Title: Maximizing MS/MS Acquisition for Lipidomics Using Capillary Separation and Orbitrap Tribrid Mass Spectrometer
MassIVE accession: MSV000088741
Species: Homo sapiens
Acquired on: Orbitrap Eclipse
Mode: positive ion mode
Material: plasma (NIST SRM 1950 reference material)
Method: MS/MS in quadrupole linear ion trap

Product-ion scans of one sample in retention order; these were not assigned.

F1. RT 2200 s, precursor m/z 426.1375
56.9940:11 59.0360:4 71.0130:5 84.9990:7 88.0691:4 95.0221:4 98.9570:4 101.0160:24 145.0880:3 154.9370:5 168.9820:3 202.0210:9 202.9001:3 210.1350:5 229.0160:98 230.7960:8 247.0110:3 268.1420:4 271.0130:68 288.9610:3 289.3340:3 301.9531:3 334.9701:3 342.3790:3 348.9960:37 354.8640:8 355.9090:100 356.3710:12 356.7700:9 362.6530:4 369.9440:14 383.7200:58 390.1960:7 391.2501:4 398.1041:6 408.3351:3

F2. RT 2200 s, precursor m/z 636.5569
80.9830:4 83.0030:4 94.9770:3 264.2550:17 268.1580:100 284.8170:4 286.2080:18 296.2820:12 337.2951:24 339.4190:25 356.0990:4 356.6740:7 368.3420:37 384.7821:6 386.8521:6 400.6770:10 401.1451:4 401.6650:4 412.6990:4 427.7050:5 429.2850:5 442.7930:7 443.2360:6 443.7360:4 444.0390:3 454.9180:6 470.6900:14 485.2190:6 485.9320:6 496.8260:7 498.7820:4 512.8520:11 555.0060:5 601.4950:23 618.2571:3 618.7420:97

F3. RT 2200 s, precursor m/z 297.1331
54.9230:21 56.9061:22 69.0190:10 71.0270:6 72.9590:19 74.0380:3 75.0310:5 81.0470:18 83.0280:10 85.0060:6 91.0970:27 93.0570:8 95.0471:7 97.0840:11 99.0380:6 111.1390:10 120.9830:4 122.9600:4 133.0130:4 135.0840:4 149.1171:4 157.0370:4 199.1630:5 215.0490:4 225.0170:41 225.9771:11 226.9760:100 227.8371:4 228.9970:14 237.1850:4 266.9940:4 278.9791:5 279.3140:4 281.0240:9 282.8310:7 283.2130:9

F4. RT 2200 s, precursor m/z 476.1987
71.0400:9 109.0600:13 123.0730:15 142.0710:100 148.9630:15 150.9431:17 151.9431:12 166.9801:12 168.0271:17 169.0670:9 202.1151:17 221.1450:14 222.0230:24 223.1000:27 223.9990:15 224.9060:20 225.9960:32 227.0670:32 227.9060:16 239.1231:16 239.9720:28 240.9510:17 242.0650:30 284.7820:10 296.2380:24 297.2210:12 298.0270:22 300.0630:37 301.2050:13 302.0170:27 357.9501:9 370.2040:11 371.1530:12 372.0901:42 443.2940:11 461.4030:11

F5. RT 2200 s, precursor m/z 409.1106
54.9220:9 56.9390:16 69.0731:9 83.0400:18 97.1311:16 101.1080:20 111.0920:17 112.1330:7 114.8870:10 123.0970:17 135.1420:14 138.9650:9 147.0800:12 153.1260:7 163.0111:10 167.1100:10 185.1900:15 202.0071:11 203.0170:8 207.0760:8 211.0531:9 229.0010:100 231.1571:7 243.2030:8 245.8751:9 246.9471:14 270.7991:51 271.1190:81 289.2431:7 293.1660:8 298.0341:14 345.0261:8 352.7161:26 355.0211:19 356.7491:13 391.3461:10

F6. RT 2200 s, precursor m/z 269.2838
54.9741:29 57.0241:4 68.9641:2 81.0581:4 83.0281:2 99.0331:100

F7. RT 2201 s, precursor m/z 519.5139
68.9230:17 80.9780:6 83.0640:14 85.1080:6 95.0340:9 97.0900:15 102.0830:5 104.1211:6 111.0830:17 120.9971:13 123.0600:7 129.0480:4 135.1151:11 138.9510:5 148.8580:5 159.0260:81 160.0390:16 163.0671:7 175.0360:6 181.1011:4 199.1530:4 205.2160:28 223.1840:28 255.2280:4 265.1331:7 281.0331:5 299.2770:7 381.2800:15 382.3540:100 442.3260:5 460.2321:18 477.8960:7 496.1071:5 498.4131:4 501.2250:5 501.5290:7

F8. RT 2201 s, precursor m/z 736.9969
121.0691:12 184.0800:29 193.0800:15 212.8761:13 228.9220:37 229.2730:10 356.7321:29 381.4590:13 384.9550:18 399.7770:17 400.6930:14 426.8721:36 441.8350:10 453.9290:13 454.7050:11 460.6841:10 468.6601:24 469.0850:10 484.1121:14 511.1210:22 512.7760:12 514.0930:14 525.6660:20 525.9850:16 538.7440:11 543.9120:12 547.2550:15 552.9950:77 571.8100:10 584.7350:10 613.5730:18 616.8020:18 619.9781:35 658.9100:100 676.8340:12 695.0820:11

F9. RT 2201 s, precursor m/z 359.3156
54.9161:20 66.9281:5 68.9480:5 70.9551:18 72.9680:6 75.0790:4 80.9760:9 83.0380:8 86.1170:4 91.1001:8 92.9581:5 94.9100:16 97.0630:9 99.9801:100 109.1270:7 122.9890:3 125.0190:3 135.0590:5 137.1021:6 149.0270:3 177.0460:13 196.9490:4 200.9991:3 207.0751:5 211.0880:3 225.0050:5 226.1750:9 237.9500:5 245.2540:3 269.0560:8 270.1530:27 317.0860:4 323.1110:6 324.9500:7 341.2230:28 342.2850:3

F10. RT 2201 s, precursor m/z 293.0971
55.0491:3 56.9400:7 58.9190:7 69.0950:3 80.9961:7 83.0560:5 84.9760:2 95.0150:5 101.0471:46 102.0651:2 107.0360:2 109.0430:2 110.9911:6 121.0650:7 122.9881:100 124.9741:2 135.0700:4 137.1110:2 141.0330:2 148.9991:14 159.1620:4 167.0000:2 180.8570:3 193.1670:4 197.0060:14 205.2460:3 209.1571:4 215.2410:2 233.0361:6 237.2401:4 257.1601:5 275.1091:3 293.1010:62

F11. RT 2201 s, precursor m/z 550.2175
73.0661:3 149.0270:4 149.9890:3 166.9921:2 221.0520:10 222.0211:9 223.0440:5 224.0491:4 224.8090:2 226.0280:2 226.9960:5 239.0550:6 240.0551:7 241.0760:8 242.1580:5 296.0700:3 296.9200:2 298.1050:3 299.9481:6 300.9720:4 302.0041:4 316.1641:2 357.1761:7 370.1281:3 371.1080:2 372.0130:3 372.3770:2 384.0760:4 384.8520:100 426.8950:60 440.3481:4 468.7971:40 497.2541:5 510.9401:17

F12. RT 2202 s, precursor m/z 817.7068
86.0870:3 184.1120:100 185.0670:21 186.0040:8 634.4960:2 758.5571:6 817.7070:12

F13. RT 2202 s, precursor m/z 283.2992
54.9530:11 56.9471:2 88.0780:38 142.0531:100

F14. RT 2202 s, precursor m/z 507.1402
73.0170:6 97.1060:4 98.9531:6 113.1310:5 123.0500:100 124.1021:42 133.1630:6 150.9160:6 181.9631:4 184.1200:12 204.1390:4 256.7130:7 288.2680:5 302.2000:6 353.6711:45 355.0510:5 356.8700:5 379.0561:9 380.9670:8 381.6560:57 382.1130:16 395.7070:5 412.1540:29 423.7480:42 433.2800:4 437.9220:6 439.4901:4 448.0710:4 452.2490:4 455.5571:7 465.8631:11 467.2090:6 472.6710:5 477.5410:6 480.0291:6 490.9870:6

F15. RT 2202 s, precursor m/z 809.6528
86.1230:7 146.9630:6 184.0300:100 185.0260:13 604.6691:4 626.6431:24 750.6400:15

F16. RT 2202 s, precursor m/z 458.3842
56.9101:14 70.9831:7 74.0850:14 85.1150:6 88.0890:30 109.0951:14 119.0290:11 121.1140:7 123.0970:11 127.1331:100 134.9930:10 139.1190:6 153.1110:19 165.0521:7 167.0130:15 171.1111:8 176.0640:6 181.0421:37 185.2320:27 188.8420:5 194.1690:7 199.0780:12 203.1620:57 258.2800:9 279.7791:6 308.2970:31 312.1780:5 315.1790:24 337.9621:7 357.7320:8 359.1220:6 371.3070:8 402.1870:6 405.2701:16 440.4690:5 441.2640:6

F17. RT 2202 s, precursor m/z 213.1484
54.9921:84 56.9431:100 67.0710:16 69.0911:75 70.9800:20 72.9290:23 79.0481:17 81.0571:23 83.0161:35 85.1021:25 92.9970:33 94.9800:23 97.0240:22 99.0461:64 105.0890:16 106.8610:15 109.1160:10 110.9850:17 119.0421:10 123.0371:10 125.0620:15 126.1501:23 126.9110:20 129.1360:27 131.0950:13 134.9811:10 138.9050:48 141.0620:58 142.9280:17 154.8570:19 157.0640:58 167.0650:10 168.9701:9 171.1221:32 185.1470:29 195.0291:30

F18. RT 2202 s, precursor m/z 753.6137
184.0641:100 185.0300:28 186.0551:12 570.5850:7

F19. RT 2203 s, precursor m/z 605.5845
66.9340:5 68.8981:4 71.0250:6 81.0280:7 82.9901:10 85.0841:6 109.0911:8 111.0490:6 122.9640:4 135.1010:7 137.0360:4 225.2191:5 237.1760:2 243.2880:3 247.1550:2 252.0820:4 265.2150:11 267.2991:4 283.2061:3 298.7950:2 299.3491:93 306.6991:3 341.3760:4 346.3531:100 346.9130:3 386.8621:2 415.8320:6 416.3170:2 429.9610:3 431.0640:2 489.6840:2 518.2090:2 570.6250:93 587.4481:4

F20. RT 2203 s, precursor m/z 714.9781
120.9531:12 356.0130:11 383.9820:24 384.3590:6 395.9940:8 397.8130:12 398.8830:25 399.9440:13 424.6980:10 425.7470:62 426.1981:26 440.8540:39 466.8630:10 467.9150:71 468.5260:14 469.3240:11 471.8710:9 478.9420:6 482.9590:18 493.7711:10 497.4580:17 508.9440:10 509.8430:100 513.8400:42 520.9860:8 535.8611:7 540.8000:11 541.9460:36 550.9691:6 562.9580:14 563.8610:20 577.7061:33 578.0900:28 590.7220:7 591.1700:10 605.0320:63

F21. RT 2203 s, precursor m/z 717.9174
184.1100:73 356.9510:18 357.7350:18 358.9950:20 385.7720:21 386.7290:90 400.0250:16 400.6930:30 401.6810:36 402.7590:19 427.8420:17 428.7570:95 429.1871:16 442.7661:19 443.6681:20 444.0621:22 467.6890:16 470.9090:100 485.8070:60 487.1860:17 495.3860:16 495.8230:25 498.2880:22 498.7451:22 509.9260:21 512.8810:94 516.8640:52 523.8010:46 524.8010:16 544.9310:39 549.9171:19 565.7811:46 580.8970:88 593.7260:17 594.0890:23 607.9631:77

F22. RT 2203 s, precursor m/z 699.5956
71.0280:23 72.9581:20 83.1030:15 84.9490:45 95.1200:10 104.9271:100 124.9571:8 148.9640:46 150.1930:12 166.9660:38 183.9750:15 202.0960:9 221.1480:39 222.1281:25 225.0480:58 225.9330:12 226.2870:24 227.0110:29 239.0940:80 240.0951:39 281.2671:12 282.0530:8 295.0280:40 296.1631:28 299.0830:58 299.9441:29 356.1301:8 369.1770:28 369.9820:15 370.3181:21 429.2620:21 431.7711:11 447.3340:15 485.1930:11 623.4540:8 681.7380:10

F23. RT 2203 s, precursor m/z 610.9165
72.9660:18 91.0210:5 149.8680:4 166.9921:9 167.8311:4 221.2670:7 222.1981:6 239.0271:17 240.0790:16 284.7000:10 285.0700:7 285.6850:4 286.1000:6 299.0421:13 300.0410:6 313.1090:5 345.0091:7 346.0890:5 355.0600:71 355.9960:100 384.6900:7 399.6550:6 400.7431:7 401.8220:4 416.0930:5 420.8051:5 427.0410:6 427.4060:4 442.0950:7 468.7951:9 484.1540:5 510.7590:6 511.1420:8 514.8491:9 542.9650:13 575.4830:10

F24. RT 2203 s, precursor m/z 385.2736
73.0701:16 91.0490:14 99.0070:13 102.0740:3 123.1070:2 148.9751:18 159.9680:2 166.9880:15 221.1241:39 225.0571:100 227.0040:17 238.2330:3 239.0630:42 243.9260:2 280.9351:4 295.1390:15 298.9720:25 312.9640:3

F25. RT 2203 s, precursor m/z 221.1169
56.9290:7 57.9391:5 69.0161:2 73.0250:95 74.0221:46 74.9340:4 75.8750:3 78.9191:2 87.0731:11 90.9820:100 92.0180:46 94.0660:3 95.0311:17 96.0130:8 105.0580:6 122.9050:2 137.0631:2 138.0210:13 143.0291:4 143.8260:2 152.0161:3 161.8470:8 165.0051:6 165.8330:5 166.1490:10 176.1360:9 180.0621:15 194.1380:4 206.8241:2 207.9611:8

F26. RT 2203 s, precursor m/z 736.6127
74.0060:6 97.0570:7 184.0110:100 185.0191:25 186.1340:6 196.9371:5 213.0580:17 215.0410:4 228.9140:75 356.8430:4 384.7570:4 400.7390:6 407.9660:4 449.3060:62 451.2320:9 465.3491:14 482.9830:9 484.1140:6 495.3221:16 495.7230:6 503.1201:4 510.8761:9 551.4040:42 552.9620:4 577.2760:6 580.1940:6 607.5460:22 612.7510:8 616.8550:5 619.8640:12 658.9301:6 663.4821:12 700.7550:4 701.4570:10 701.7590:7 736.6030:30

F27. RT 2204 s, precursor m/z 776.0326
184.0240:11 315.3081:21 357.0040:14 384.7840:41 400.7801:16 425.7920:9 426.7090:48 427.0891:19 440.8900:8 441.8890:31 442.9850:8 468.0170:10 468.8900:53 472.7411:9 479.7910:8 483.8051:37 484.8920:11 510.9310:100 511.7060:8 513.8751:8 514.7971:61 515.8460:13 526.0281:14 526.9161:19 537.8210:10 542.8320:37 543.1851:24 552.9330:18 564.8850:10 565.2710:7 578.9501:52 584.9770:6 591.7990:13 592.3340:10 606.0891:45 716.0620:66

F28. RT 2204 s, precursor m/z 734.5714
86.0160:3 184.0571:100 185.0650:13

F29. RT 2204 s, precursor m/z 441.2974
54.9050:2 56.8940:5 66.9280:4 71.0451:5 81.0130:7 97.1320:3 99.0631:100 102.1021:3 107.1160:2 111.0990:6 121.0481:5 122.9681:4 127.0840:2 128.9500:4 135.1650:6 143.0141:4 153.0630:3 159.0810:11 170.9990:2 181.0830:5 203.0580:2 217.1171:3 265.3030:7 287.2591:2 315.1211:8 329.1750:2 341.1530:3 352.0820:46 356.6660:3 381.3340:15 424.3540:3

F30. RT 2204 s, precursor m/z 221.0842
54.9470:3 57.0090:9 59.0240:4 67.0110:2 69.0420:4 72.9800:23 75.0370:12 81.0250:3 83.0150:2 91.1270:24 92.0340:3 92.9440:11 95.0661:6 96.9760:3 98.9931:3 108.9190:2 111.1361:2 122.9670:5 125.0390:2 139.0510:3 145.1391:2 149.0090:100 163.0860:4 177.0701:4 181.1620:4 195.1381:2 205.0881:5 209.0350:15

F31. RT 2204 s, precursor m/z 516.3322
83.0970:7 85.0490:21 88.0280:14 95.0500:7 114.0620:6 119.0810:83 127.1080:11 146.8540:5 186.2201:9 188.9541:6 211.1440:4 258.3200:5 267.9680:6 280.9450:9 284.8650:17 295.1761:10 299.2610:6 313.1280:4 326.1330:6 327.2480:29 336.9521:5 355.2510:100 355.8271:12 361.1740:8 392.3780:6 413.9420:8 414.2780:8 451.3860:9 457.1530:10 457.4660:6 460.1450:4 465.6940:20 469.3581:5 481.0630:7 481.3760:7 499.1131:5

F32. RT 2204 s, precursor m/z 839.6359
125.0230:4 184.0381:100 184.9940:16 518.0880:2 656.7000:10 671.4600:3 695.4170:2 722.4750:3 780.6690:4 781.7830:3

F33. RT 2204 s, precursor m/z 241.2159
54.9620:90 57.0520:100 69.0640:52 70.9830:17 81.0170:36 82.9640:76 85.0691:38 90.9711:13 92.9780:16 95.0800:53 97.0971:74 105.0371:57 107.1450:19 109.0981:49 111.1070:19 112.9541:12 114.1091:15 119.0050:11 121.0420:45 122.9400:12 125.0850:17 129.0561:15 135.0680:16 137.0611:13 143.0420:15 148.9780:10 152.9371:11 156.9480:19 159.0741:20 167.1410:25 180.9161:27 185.1290:73 195.0500:21 199.2050:30 213.2240:35 223.0661:66

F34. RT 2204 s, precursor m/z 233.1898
54.9860:12 57.0160:100 58.9410:29 69.0110:25 73.0421:7 74.0380:14 81.0371:13 83.0770:7 93.0560:28 97.0120:12 104.9950:36 106.9660:27 117.0221:14 119.0970:14 121.0660:38 123.1290:10 131.1010:13 133.1360:7 135.0990:30 144.9541:17 146.9230:17 149.1880:19 159.0150:36 161.8761:8 162.9890:18 167.9951:7 173.0170:15 175.0400:25 176.9780:35 177.8720:15 187.1360:23 191.1840:20 204.9810:10 214.8850:14 215.1860:20 216.9950:12

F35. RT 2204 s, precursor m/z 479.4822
56.9760:13 71.0010:14 80.9890:13 83.0181:10 88.0990:15 95.1320:9 97.0260:15 111.0120:10 135.0280:8 142.0700:100 149.0650:14 149.9540:20 150.8370:8 167.0820:10 168.8880:9 219.2161:15 222.0441:8 222.8130:12 225.0600:16 225.9940:13 226.9701:33 228.0170:17 237.1530:16 239.1161:10 240.0760:26 241.1081:19 298.2140:11 300.9571:10 302.0710:9 356.2380:9 371.1291:9 371.9310:22 372.2990:8 395.8970:13 411.8530:8 461.4480:11

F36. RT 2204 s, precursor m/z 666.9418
95.0530:4 97.1081:7 109.0800:7 266.2661:21 268.1340:6 280.1861:5 284.2870:29 298.3230:11 302.2220:7 312.3510:4 369.3291:13 371.9340:4 382.3281:23 388.7430:6 403.7620:4 404.9871:5 431.6870:10 456.8681:6 457.7141:4 458.5560:6 458.9170:10 471.7021:5 473.8021:8 500.7320:10 501.0800:13 514.8311:6 515.6201:10 515.9921:8 524.7321:5 529.8181:5 542.8290:25 624.0201:9 625.0270:32 630.6230:7 648.5770:100 648.9451:80

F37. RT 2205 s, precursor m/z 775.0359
184.1210:20 221.1560:3 225.0581:3 239.0201:4 299.0610:3 314.2470:43 315.2770:100 355.0610:3 355.9940:6 383.6950:9 384.1960:3 398.6810:5 425.8430:18 440.8180:4 455.6750:3 466.7280:3 467.7860:9 468.1410:4 482.8460:9 483.4590:4 508.8641:3 509.8881:25 510.4200:4 513.8591:18 515.0051:4 525.8011:3 526.3220:3 541.8970:12 551.9330:5 563.0471:4 563.8990:6 578.0081:12 590.9501:7 604.9821:12 609.8650:4 714.9850:20

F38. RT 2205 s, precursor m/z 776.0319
356.8420:13 358.7050:20 359.0421:13 386.7661:51 400.6731:12 401.8480:17 402.7701:16 427.7860:18 428.9710:42 443.9070:13 444.4051:10 444.9891:18 468.8390:10 470.3761:12 470.7500:39 471.0840:13 474.5150:13 483.8381:15 485.9200:18 511.9531:24 512.8391:100 516.5870:32 517.0180:24 527.7061:32 528.9020:24 543.9570:25 544.9610:59 554.9230:18 566.8820:15 580.9860:47 593.8710:11 594.3881:14 607.8580:27 608.2610:14 717.9230:72 761.1461:14

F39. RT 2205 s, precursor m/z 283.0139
54.9741:10 88.0650:36 142.0811:100

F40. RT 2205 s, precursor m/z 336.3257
54.9581:29 59.9761:28 66.9291:30 68.9491:42 71.0200:50 71.9381:18 80.9491:64 82.9690:55 86.0560:32 89.0711:37 95.0170:100 97.0701:34 109.0240:76 111.0030:49 114.0320:21 114.9170:22 121.0640:26 123.0890:41 133.0580:48 135.0900:32 136.9040:24 139.1350:19 148.8990:55 149.9551:53 151.1310:23 153.1160:19 161.0340:27 163.0030:19 198.1730:28 209.1610:35 220.1111:45 221.0561:32 276.1801:34 294.1790:29 301.2940:65 319.2860:68
